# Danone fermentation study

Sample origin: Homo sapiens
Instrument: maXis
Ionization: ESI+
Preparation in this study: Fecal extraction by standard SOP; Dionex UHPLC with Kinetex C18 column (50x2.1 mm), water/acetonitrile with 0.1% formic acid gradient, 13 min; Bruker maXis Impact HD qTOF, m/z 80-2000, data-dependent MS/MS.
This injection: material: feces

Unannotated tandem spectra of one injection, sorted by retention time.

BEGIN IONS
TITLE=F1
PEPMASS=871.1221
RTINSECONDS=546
81.0268 7
87.0427 11
117.0887 37
157.1220 9
175.1336 12
186.1242 7
234.1806 7
273.1886 16
291.2100 17
331.1997 7
331.2204 8
365.1320 12
389.2486 22
447.2914 16
505.3316 17
563.3766 14
603.4139 10
621.4136 21
622.4220 7
679.4581 18
737.4960 13
795.5323 11
854.5903 10
862.6028 8
863.1307 14
868.6302 17
869.1422 18
871.1273 100
END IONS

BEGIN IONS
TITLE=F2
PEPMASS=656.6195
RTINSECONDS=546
81.0288 6
87.0424 7
233.1867 9
243.1776 7
254.2834 6
264.2673 17
265.2554 7
270.2788 6
271.2798 6
282.2782 48
283.2811 22
287.1888 6
300.2891 26
301.2916 6
338.1105 14
339.1085 8
411.3675 8
620.5942 7
621.6115 7
638.6113 49
639.6113 24
640.6150 6
653.1062 6
653.4377 15
653.4854 10
653.7872 14
654.1230 9
656.6219 100
END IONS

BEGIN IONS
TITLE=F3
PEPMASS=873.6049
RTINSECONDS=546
81.0290 1
87.0436 1
99.0787 1
117.0903 3
157.1186 1
159.1357 1
175.1307 2
215.1494 1
244.1653 1
302.2080 1
331.2283 1
389.2517 1
447.2883 2
448.2956 1
505.3356 3
563.3749 2
621.4186 2
679.4611 2
680.4590 1
737.4963 2
795.5425 1
853.5820 1
862.6169 2
863.1119 1
870.6108 2
871.1265 23
871.6265 22
873.6033 100
END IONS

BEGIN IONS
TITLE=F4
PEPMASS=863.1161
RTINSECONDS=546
81.0282 19
99.0799 36
101.0947 33
115.0758 27
117.0899 100
118.0938 16
157.1223 28
175.1324 63
186.1238 42
215.1426 32
233.1705 41
244.1657 44
273.1870 49
274.1947 16
291.2134 25
302.2053 34
302.7082 17
331.2293 29
360.2433 16
389.2670 18
447.2889 28
505.3352 35
563.3741 37
621.4216 29
679.4620 46
737.4943 24
795.5361 17
853.5908 21
END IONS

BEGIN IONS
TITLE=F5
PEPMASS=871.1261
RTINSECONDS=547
115.0732 4
117.0888 10
157.1201 4
175.1324 9
186.1236 4
215.1448 4
233.1745 6
244.1671 5
273.1887 5
331.2295 5
371.2408 4
389.2489 8
447.2967 12
505.3348 9
563.3790 10
621.4215 11
622.4253 5
679.4616 9
680.4659 8
737.5001 13
795.5483 8
853.5841 6
862.6182 6
863.1200 7
863.6188 6
868.6511 8
869.1517 11
871.1257 100
END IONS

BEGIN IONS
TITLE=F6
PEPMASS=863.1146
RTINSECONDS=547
87.0427 26
99.0787 42
101.0934 17
115.0739 21
117.0899 100
157.1197 20
175.1323 87
186.1228 33
215.1456 43
233.1747 50
244.1653 47
273.1861 26
291.2169 23
302.2075 55
302.7088 17
331.2208 26
360.2478 22
389.2477 41
447.2924 52
505.3392 53
563.3773 46
564.3839 16
621.4175 35
679.4581 70
737.4981 38
738.5052 26
795.5500 18
853.5809 19
END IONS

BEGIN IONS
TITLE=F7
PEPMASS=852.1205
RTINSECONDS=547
87.0425 19
99.0787 16
101.0950 30
108.0842 14
115.0743 29
117.0894 100
137.1066 14
157.1207 19
159.1364 16
166.1276 10
175.1331 96
176.1352 9
195.1503 8
204.1528 21
233.1752 89
234.1758 11
253.1909 9
262.1940 22
291.2168 36
292.2292 9
320.2306 10
349.2579 17
367.2649 9
387.2818 8
523.3815 9
849.0959 9
849.5836 14
850.1089 9
END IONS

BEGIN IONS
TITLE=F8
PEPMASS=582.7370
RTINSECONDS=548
81.0296 59
87.0421 34
95.0865 37
117.0897 66
137.1053 45
169.0539 34
175.1327 45
215.1455 65
233.1786 81
244.1671 61
247.8356 92
273.1832 55
302.2095 51
305.8729 52
313.1958 39
371.2383 41
380.2405 45
389.2487 94
409.2695 35
438.2898 72
438.7874 41
447.2559 35
447.2887 47
467.3073 78
496.3364 35
503.3276 77
563.3788 70
580.4349 100
END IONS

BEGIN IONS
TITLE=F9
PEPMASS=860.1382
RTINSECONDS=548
81.0297 17
87.0420 17
99.0789 37
101.0943 43
115.0742 39
117.0893 100
157.1233 22
175.1320 72
186.1251 48
215.1443 54
233.1742 43
244.1664 58
270.7056 16
273.1858 64
291.2179 22
302.2061 42
331.2227 34
389.2520 39
447.2923 56
505.3341 45
563.3816 31
564.3798 17
621.4197 40
679.4567 42
680.4671 20
737.5027 45
795.5413 30
858.5823 29
END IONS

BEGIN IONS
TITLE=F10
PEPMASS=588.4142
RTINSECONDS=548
81.0271 42
99.0768 55
117.0885 58
175.1335 99
186.1209 77
215.1422 100
228.8198 53
247.8288 98
267.1783 81
273.1745 56
273.6957 41
286.8579 98
305.8696 49
325.2216 72
331.2336 46
351.7210 41
380.7382 38
387.2317 38
389.2489 89
438.2925 51
438.7945 37
447.2949 65
467.3088 40
487.3268 46
505.3328 74
563.3702 72
588.4064 64
END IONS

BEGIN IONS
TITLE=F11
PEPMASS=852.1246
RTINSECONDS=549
87.0421 31
99.0782 40
101.0950 31
108.0845 42
115.0736 26
117.0895 100
137.1058 17
157.1208 28
159.1362 37
166.1260 29
175.1332 96
176.1348 12
195.1528 11
204.1530 30
215.1671 13
233.1747 61
234.1772 14
253.1930 13
262.1958 32
271.1989 11
291.2137 59
320.2360 17
349.2549 10
367.2741 14
407.3008 13
483.3511 12
849.5943 11
850.6099 12
END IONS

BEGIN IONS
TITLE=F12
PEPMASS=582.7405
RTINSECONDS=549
81.0290 66
99.0817 40
101.0929 31
117.0891 100
157.1224 34
175.1345 57
215.1412 36
228.8165 40
233.1737 45
244.1665 79
247.8301 46
248.1626 33
267.1674 31
273.1878 40
296.2610 35
313.1960 44
331.2198 38
342.2282 26
342.7291 25
380.2360 39
389.2475 65
409.2751 40
409.7666 42
447.2943 69
467.3165 66
505.3371 36
524.3465 28
563.3749 43
END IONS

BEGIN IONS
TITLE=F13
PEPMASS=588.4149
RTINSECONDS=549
81.0291 48
99.0807 39
117.0899 37
157.1003 31
157.1188 29
175.1355 58
186.1250 47
215.1398 43
244.1638 62
247.8283 100
267.1756 75
273.1915 33
302.2040 37
305.8695 30
325.2228 44
331.2079 41
342.2229 27
387.2398 35
389.2511 64
409.2659 44
438.2911 63
447.2938 88
448.2934 42
467.3146 48
467.8116 54
505.3417 38
525.3366 39
563.3792 59
END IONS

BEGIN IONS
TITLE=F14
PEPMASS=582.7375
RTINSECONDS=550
81.0302 75
117.0880 100
175.1330 27
215.1425 54
233.1734 32
243.1577 25
244.1693 32
247.8322 69
248.1636 45
267.1749 27
273.1884 54
302.2056 35
342.2148 27
380.2477 72
389.2473 39
390.2480 23
409.2706 49
429.2767 28
438.2865 62
447.2930 73
467.3133 35
467.8050 40
496.3350 41
496.8192 23
505.3354 37
563.3703 31
579.5347 26
580.5596 24
END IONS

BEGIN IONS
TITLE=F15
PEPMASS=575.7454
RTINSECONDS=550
81.0288 20
87.0432 15
99.0790 18
101.0690 15
101.0951 20
108.0840 62
115.0728 35
117.0910 100
137.1046 37
157.1131 13
166.1271 41
175.1329 60
186.1262 22
195.1494 21
195.8029 32
215.1476 15
233.1746 48
234.8327 11
244.1720 18
291.2244 11
337.1043 33
366.1404 12
389.2567 12
447.2888 16
505.3412 23
506.3266 11
573.3707 19
573.4062 11
END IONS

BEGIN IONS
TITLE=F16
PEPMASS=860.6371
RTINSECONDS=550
81.0293 19
87.0433 21
99.0790 48
101.0949 37
115.0735 30
117.0890 100
157.1206 39
175.1324 70
186.1242 49
215.1450 55
233.1738 46
244.1645 75
273.1876 71
302.2104 49
331.2262 28
360.2490 20
389.2542 41
447.2925 46
505.3363 62
563.3759 64
621.4177 44
679.4622 55
680.4641 20
737.5027 49
795.5422 33
853.5869 30
858.5843 67
859.0831 54
END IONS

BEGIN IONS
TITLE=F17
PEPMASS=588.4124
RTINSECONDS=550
81.0298 100
99.0784 82
175.1299 80
186.1229 74
228.8123 31
233.1708 55
244.1625 28
247.8299 77
248.1722 35
255.1592 38
267.1747 92
273.1928 28
273.7001 28
302.2060 53
305.8712 51
371.2433 33
380.2485 47
389.2498 54
409.2659 40
429.2860 35
447.2883 45
467.3260 26
505.3352 44
506.3397 28
525.3592 35
563.3856 41
583.8993 25
END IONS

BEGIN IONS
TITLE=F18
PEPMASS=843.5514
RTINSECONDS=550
81.0307 3
87.0429 15
115.0759 3
117.0898 6
157.1223 3
175.1340 3
200.1235 3
203.1251 5
215.1735 4
229.1448 3
233.1728 6
258.1632 7
287.1841 4
337.1049 5
475.2944 3
678.6049 3
820.5518 3
821.0696 5
821.5465 5
839.9179 6
840.2526 3
840.8895 8
841.0806 32
841.2353 10
841.5098 3
841.5833 50
841.9332 6
843.5572 100
END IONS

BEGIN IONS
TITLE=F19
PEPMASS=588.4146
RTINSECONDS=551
81.0294 44
81.0667 37
99.0785 82
117.0882 100
157.1197 55
175.1295 54
186.1226 100
215.1438 35
228.8164 52
244.1663 31
247.8297 83
248.1655 44
267.1551 42
267.1813 46
302.2114 34
351.2303 31
371.2424 42
380.2459 75
409.2647 38
438.2857 30
447.2910 85
467.3076 40
503.3155 41
505.3344 97
563.3796 61
564.3784 38
END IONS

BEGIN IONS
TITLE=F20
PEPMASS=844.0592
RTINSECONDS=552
81.0295 6
87.0431 19
99.0785 3
117.0898 6
157.1224 2
175.1309 4
200.1187 3
203.1265 4
229.1413 5
258.1634 5
273.1877 2
287.1848 3
475.2932 2
765.4995 2
820.5527 12
821.0582 7
821.5683 2
823.5306 2
839.8988 2
840.8961 3
841.0815 33
841.2374 3
841.5808 45
841.9026 6
842.0860 22
842.2296 2
842.2652 3
844.0598 100
END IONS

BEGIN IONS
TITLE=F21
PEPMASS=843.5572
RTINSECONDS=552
87.0428 16
99.0783 4
101.0928 2
117.0916 3
145.0861 2
157.1236 2
175.1311 2
200.1236 3
203.1284 5
229.1435 2
233.1774 3
258.1648 2
337.1079 2
417.2423 2
475.2849 2
792.0381 2
820.5479 5
821.0537 7
821.5598 3
839.5926 2
839.9159 1
840.6016 2
840.8916 2
841.0786 32
841.2248 2
841.5793 38
841.9105 4
843.5588 100
END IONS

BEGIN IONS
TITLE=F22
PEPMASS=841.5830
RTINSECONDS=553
87.0418 66
88.0468 6
117.0899 12
145.0840 11
157.1220 7
175.1336 6
200.1224 6
203.1258 11
233.1750 6
255.1558 8
258.1594 6
261.1698 7
287.1894 7
359.2012 6
417.2513 7
429.2741 6
765.5191 7
792.0216 6
798.5522 6
820.5561 22
821.0588 17
821.5594 6
838.6024 24
839.1091 25
839.2374 6
839.5976 23
839.9235 14
841.5788 100
END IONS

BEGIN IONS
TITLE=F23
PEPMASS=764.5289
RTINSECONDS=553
81.0301 6
99.0789 6
101.0676 5
157.1013 4
157.1224 6
175.1309 6
215.1413 5
344.9023 5
389.2518 7
409.2672 6
438.2893 7
447.2934 9
467.3112 8
496.8305 4
505.3395 6
525.3524 5
554.3698 5
563.3704 6
603.4132 5
621.4270 5
679.4698 8
737.4985 6
761.8593 6
762.1992 5
762.5367 15
762.8721 20
762.9993 5
764.5248 100
END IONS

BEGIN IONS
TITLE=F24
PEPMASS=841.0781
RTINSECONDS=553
87.0425 49
99.0805 14
115.0750 8
117.0890 12
145.0798 8
157.1233 5
175.1340 11
200.1244 5
203.1259 14
229.1405 7
258.1640 7
313.1925 7
313.7273 6
337.0986 5
475.2772 6
591.3577 6
603.3868 6
765.5078 9
791.5245 6
820.5502 31
821.0585 22
821.5564 9
837.0682 6
837.5720 8
838.6056 26
839.0978 27
839.2640 9
841.0793 100
END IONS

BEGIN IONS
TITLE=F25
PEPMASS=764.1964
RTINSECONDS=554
87.0430 8
99.0792 8
101.0689 6
117.0899 6
157.1190 5
175.1349 8
186.1223 9
306.1956 4
331.2095 4
337.1025 4
364.2505 4
371.2361 5
383.2578 5
389.2585 4
409.2649 5
438.2950 4
447.2927 6
467.3048 6
496.8333 3
505.3359 5
563.3714 4
621.4130 6
679.4654 6
737.5027 7
757.2019 5
761.5655 5
762.5373 22
764.1927 100
END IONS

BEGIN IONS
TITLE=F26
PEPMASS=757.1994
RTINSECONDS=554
81.0288 44
87.0426 92
99.0786 85
115.0747 84
117.0903 78
157.1219 43
175.1318 63
186.1231 43
215.1514 40
233.1710 100
244.1678 53
267.1782 42
273.1873 47
389.2480 61
438.2974 42
447.2944 72
467.3090 42
467.8102 44
496.3206 46
505.3325 53
525.3529 86
525.8505 53
554.3788 61
554.8768 39
563.3726 45
583.3939 39
679.4570 74
737.5031 47
END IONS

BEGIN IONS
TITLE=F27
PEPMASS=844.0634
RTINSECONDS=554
81.0296 2
87.0420 21
99.0783 3
101.0963 4
115.0753 2
117.0932 4
157.1219 3
175.1321 2
200.1227 3
233.1222 2
242.1968 3
258.1651 3
284.7136 2
287.1875 4
302.2117 2
337.1040 5
417.2444 2
820.5497 7
821.0600 7
821.5603 8
840.9049 4
841.0829 29
841.2290 5
841.5810 35
841.9213 8
842.0853 21
842.2244 4
844.0571 100
END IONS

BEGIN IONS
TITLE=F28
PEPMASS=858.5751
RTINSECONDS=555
81.0303 14
87.0433 15
99.0795 19
101.0950 15
115.0733 18
117.0894 41
157.1220 22
175.1317 40
215.1449 25
233.1689 14
244.1637 15
273.1860 20
389.2534 27
447.2964 26
505.3354 30
563.3743 28
621.4175 23
679.4636 25
680.4650 16
737.4995 16
738.5119 12
795.5471 15
796.5505 13
835.5869 15
853.5972 15
856.1049 19
856.6060 23
858.5853 100
END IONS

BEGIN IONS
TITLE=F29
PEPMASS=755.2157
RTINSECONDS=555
81.0294 62
87.0427 42
99.0786 100
101.0945 54
117.0923 99
157.1221 68
175.1339 40
233.1777 79
247.8286 57
267.1758 41
291.2131 37
305.8697 52
325.2267 53
331.2258 38
344.9012 45
380.2491 41
389.2556 45
409.2680 37
438.2865 59
438.7912 58
447.2942 99
467.3122 78
496.3308 83
525.3499 45
525.8590 39
563.3778 44
621.4244 40
737.5038 54
END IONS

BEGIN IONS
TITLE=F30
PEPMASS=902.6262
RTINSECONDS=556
87.0408 6
117.0886 6
145.0869 3
175.1347 5
233.1758 3
302.2115 2
337.1029 5
365.1406 4
504.3278 2
505.2737 3
505.3380 4
563.3831 3
587.5592 4
621.4208 4
679.4484 3
737.5048 4
795.5378 2
873.5893 2
879.1089 2
898.6823 3
899.1465 3
899.6144 6
899.6691 9
899.9407 2
900.1519 24
900.6401 18
901.0585 2
902.6278 100
END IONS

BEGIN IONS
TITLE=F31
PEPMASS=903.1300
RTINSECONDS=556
81.0304 3
115.0778 3
117.0888 8
118.0897 2
175.1368 5
186.1208 3
233.1762 4
273.1835 2
337.1097 3
365.1425 2
445.2821 2
447.2923 4
563.3804 4
587.5457 2
621.4157 4
679.4579 2
680.4551 2
737.5096 3
858.6137 2
892.6279 3
898.9377 2
899.1401 5
899.6741 4
899.9473 3
900.1465 24
900.6514 27
901.1542 17
903.1266 100
END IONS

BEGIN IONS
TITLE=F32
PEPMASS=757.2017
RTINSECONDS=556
99.0802 88
115.0727 42
117.0899 100
157.1205 73
166.1279 39
175.1325 69
186.1232 45
233.1721 51
273.1875 39
302.2135 48
305.8690 52
325.2179 62
389.2511 78
409.2665 79
438.2884 69
447.2944 69
467.3051 61
467.8175 50
496.8293 41
505.3407 88
525.3480 40
554.3714 37
554.8694 37
563.3729 59
583.4002 39
621.4221 60
679.4560 50
737.5041 82
END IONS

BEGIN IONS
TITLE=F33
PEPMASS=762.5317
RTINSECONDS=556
87.0438 36
99.0789 48
101.0696 73
115.0746 36
117.0909 100
157.0987 36
157.1224 66
273.1885 32
302.2053 29
313.1995 40
351.2225 31
409.2620 40
429.2872 33
438.2886 32
467.3058 44
468.3213 30
496.3371 34
505.3336 44
525.3489 28
563.3679 38
583.3931 27
621.4235 36
679.4583 51
737.5041 38
756.8624 30
760.0293 42
760.5419 75
760.8880 42
END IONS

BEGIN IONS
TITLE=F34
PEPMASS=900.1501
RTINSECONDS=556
99.0784 13
115.0743 10
117.0914 26
157.1213 9
175.1308 16
186.1261 17
234.1827 8
273.1895 14
284.8145 7
371.2401 11
447.2920 21
505.3336 24
564.3770 10
587.5467 10
619.4105 9
621.4351 13
679.4486 12
680.4507 8
738.5129 11
795.5488 14
815.0596 12
853.5851 16
854.5924 8
897.6708 17
898.1271 15
898.1903 15
898.3065 7
900.1456 100
END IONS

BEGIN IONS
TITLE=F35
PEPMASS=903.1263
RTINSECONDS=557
87.0416 1
115.0739 1
117.0887 2
175.1332 2
215.1455 2
302.2075 2
331.2203 2
389.2442 2
447.2868 2
505.3411 3
587.5466 1
621.4276 2
622.4171 1
679.4472 1
737.5021 3
795.5474 2
796.5505 1
853.5861 1
891.6406 1
899.1266 2
899.9542 2
900.1449 16
900.2471 1
900.5486 1
900.6485 19
901.1505 14
901.6165 11
903.1263 100
END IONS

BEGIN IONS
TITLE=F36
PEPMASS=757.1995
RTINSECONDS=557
87.0414 43
99.0786 97
117.0896 100
157.1207 85
175.1305 56
186.1239 46
233.1766 60
247.8304 34
248.1658 27
325.2194 35
380.2452 32
389.2496 41
409.2655 62
418.2888 31
438.2894 60
438.7888 30
447.2921 42
467.3084 43
496.3295 64
496.8362 39
505.3343 51
524.3440 28
525.3508 59
563.3741 58
621.4179 54
679.4545 52
737.5051 57
738.5023 30
END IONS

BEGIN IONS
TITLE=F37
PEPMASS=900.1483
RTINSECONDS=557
81.0289 11
87.0425 21
99.0781 23
117.0885 16
166.1279 13
175.1322 34
233.1714 12
313.1950 9
389.2477 12
447.2957 18
563.3807 19
564.3870 13
587.5495 12
619.4045 10
621.4201 17
679.4540 11
737.5040 20
795.5350 11
796.5584 12
853.5848 17
854.5852 10
895.7252 14
896.7130 16
897.6084 9
897.6625 11
897.6920 11
898.1789 13
900.1441 100
END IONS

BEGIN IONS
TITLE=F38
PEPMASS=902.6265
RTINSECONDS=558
81.0288 1
99.0791 2
117.0897 2
157.1210 2
175.1322 4
234.1780 1
389.2511 2
447.2950 2
505.3307 2
506.3417 1
563.3793 2
564.3845 1
587.5616 1
621.4286 1
622.4213 1
677.4396 1
679.4642 2
737.5016 3
738.4962 1
795.5422 2
853.5922 1
892.1296 1
899.1360 3
899.6448 3
899.9575 1
900.1487 19
900.6490 25
902.6251 100
END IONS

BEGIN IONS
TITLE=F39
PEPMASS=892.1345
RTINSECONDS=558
81.0295 26
99.0797 23
101.0944 30
115.0729 33
117.0889 100
157.1230 30
175.1315 63
215.1464 33
233.1751 84
244.1640 44
273.1858 71
302.2068 22
302.7058 21
331.2317 30
389.2567 27
447.2902 48
505.3314 53
563.3716 36
621.4279 31
677.4307 18
679.4646 42
737.5024 37
738.5118 21
795.5323 21
853.5901 22
854.5906 23
888.5926 21
889.6553 19
END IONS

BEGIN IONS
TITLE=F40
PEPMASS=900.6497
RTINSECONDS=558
81.0277 10
99.0829 11
117.0897 30
157.1222 8
175.1331 25
186.1265 8
233.1713 17
313.1977 16
389.2566 14
447.2953 14
505.3372 15
561.3533 8
563.3736 15
564.3768 10
621.4249 19
622.4196 15
679.4608 25
680.4686 15
737.5075 23
795.5420 25
796.5385 10
853.5860 11
892.1346 8
897.6594 9
898.1802 9
898.6729 10
899.1387 11
900.6477 100
END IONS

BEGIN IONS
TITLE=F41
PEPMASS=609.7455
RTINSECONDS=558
81.0297 2
87.0438 2
99.0798 3
101.0885 2
115.0725 3
117.0910 7
135.0911 3
175.1270 5
186.1220 3
206.1485 2
215.1423 6
228.8137 4
233.1699 4
244.1677 8
247.8276 4
248.0414 2
267.1705 3
302.2103 6
389.2432 4
409.2643 5
409.7709 3
438.3008 3
505.3394 5
563.3677 5
564.3828 3
569.0627 3
582.1330 3
609.7471 100
END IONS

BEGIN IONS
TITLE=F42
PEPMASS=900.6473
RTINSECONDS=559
87.0447 12
115.0732 7
117.0886 27
157.1207 11
175.1310 17
233.1749 15
273.1833 10
302.2111 9
371.2346 7
389.2488 11
447.2915 11
505.3340 16
563.3809 20
564.3745 8
621.4175 25
679.4537 24
680.4614 10
737.5002 14
738.5044 8
795.5457 20
796.5430 8
853.5786 13
891.6357 8
897.6659 19
898.1683 7
898.6677 10
899.1384 10
900.6488 100
END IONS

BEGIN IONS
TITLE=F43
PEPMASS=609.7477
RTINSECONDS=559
99.0787 4
115.0474 2
117.0898 5
175.1341 5
186.1241 9
215.1421 4
233.1785 3
244.1619 2
247.8265 5
267.8441 4
301.2005 2
342.2212 2
351.2273 2
371.2377 5
389.2549 5
390.2536 3
409.2672 4
447.2991 2
448.2930 3
467.3084 4
505.3437 5
563.3860 3
607.7557 3
609.7506 100
END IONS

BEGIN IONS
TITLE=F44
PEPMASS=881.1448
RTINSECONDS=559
87.0420 24
99.0787 25
101.0944 46
108.0850 29
115.0737 39
117.0896 100
137.1036 18
157.1208 29
159.1359 11
175.1324 67
176.1355 14
204.1531 31
215.1638 9
233.1745 67
262.1953 35
263.1901 13
291.2182 28
309.2225 10
320.2369 11
349.2575 22
368.2713 9
416.3080 14
581.4192 12
715.5185 12
877.6569 9
878.9525 11
879.3134 9
879.5925 11
END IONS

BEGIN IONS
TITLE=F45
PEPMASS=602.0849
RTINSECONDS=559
81.0286 56
87.0419 22
117.0891 100
157.1003 21
175.1343 41
186.1230 45
215.1461 18
233.1696 19
244.1697 26
261.1076 20
267.1827 36
273.1840 61
302.2036 27
302.7121 23
325.2155 23
365.1364 20
366.1325 20
380.2461 45
389.2470 38
409.2635 32
410.2663 19
438.2844 32
447.2903 33
495.3224 20
496.3447 19
505.3317 41
563.3823 27
599.7449 22
END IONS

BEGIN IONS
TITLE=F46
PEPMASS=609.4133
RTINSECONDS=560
81.0292 2
117.0909 6
175.1305 3
186.1234 5
206.1380 2
215.1420 5
244.1664 2
247.8259 3
248.1638 2
267.1730 4
273.1890 3
286.8616 4
305.8692 3
313.2012 2
342.2211 2
371.2355 2
380.2541 3
389.2504 4
409.7854 2
429.2839 2
438.3042 4
447.2913 3
467.3175 2
503.3227 2
505.3323 3
525.3563 2
563.3769 4
609.4135 100
END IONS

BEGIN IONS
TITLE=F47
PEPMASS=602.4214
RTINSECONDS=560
81.0284 53
99.0787 43
117.0910 57
157.0963 32
175.1320 52
186.1233 43
215.1422 37
228.8181 31
243.1542 26
244.1588 29
247.8278 83
267.1766 53
273.1857 41
302.7077 26
313.1949 33
319.1891 40
351.2232 29
371.2383 42
380.2448 75
389.2524 66
409.2632 69
438.2924 48
438.7983 33
447.2944 100
467.8053 37
505.3372 51
506.3353 34
563.3856 52
END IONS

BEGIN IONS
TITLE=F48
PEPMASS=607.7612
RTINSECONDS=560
81.0306 70
108.0844 55
117.0901 61
157.1194 38
186.1242 77
215.1451 65
233.1780 35
247.8340 44
267.1803 100
273.1830 38
286.8609 53
302.7159 42
305.8693 44
371.2372 36
389.2482 81
400.2548 40
409.2690 38
429.2769 35
438.7903 56
447.2898 73
448.2957 37
505.3334 63
563.3787 62
604.4521 45
605.3196 38
605.4084 48
605.4717 41
END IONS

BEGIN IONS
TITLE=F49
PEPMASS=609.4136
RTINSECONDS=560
81.0287 3
99.0772 2
101.0957 2
117.0896 6
157.1018 3
157.1208 2
175.1323 2
186.1243 6
215.1475 3
233.1767 2
244.1662 6
247.8297 4
248.1644 2
267.1786 3
273.1846 3
302.2033 2
305.8745 2
313.2023 2
331.2055 2
371.2406 2
380.2453 2
389.2546 2
438.2838 2
447.2896 3
487.8219 2
505.3288 3
564.3765 2
609.4149 100
END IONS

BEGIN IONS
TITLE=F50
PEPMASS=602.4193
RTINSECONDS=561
81.0302 80
101.0935 49
117.0904 79
157.1204 44
186.1244 46
215.1432 53
233.1753 36
244.1683 76
247.8293 100
267.1789 66
267.8491 50
273.1871 49
286.8589 41
302.2076 53
313.1977 37
331.2086 38
351.2281 34
380.2457 49
389.2500 68
409.2620 47
438.2883 34
447.2895 62
467.8174 35
505.3384 59
525.3528 51
563.3724 53
599.4002 41
600.0577 37
END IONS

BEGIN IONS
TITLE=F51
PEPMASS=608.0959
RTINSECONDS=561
81.0313 46
99.0787 34
117.0885 63
157.1214 42
175.1260 51
177.1168 31
186.1253 54
215.1394 49
233.1728 53
244.1657 48
247.8277 89
267.1765 31
273.1846 33
302.7029 28
305.8789 47
313.2016 40
325.2249 33
371.2378 34
389.2466 30
409.2670 51
438.2934 46
447.2915 85
467.3022 34
496.3199 37
503.3158 34
505.3339 100
563.3771 56
605.4197 30
END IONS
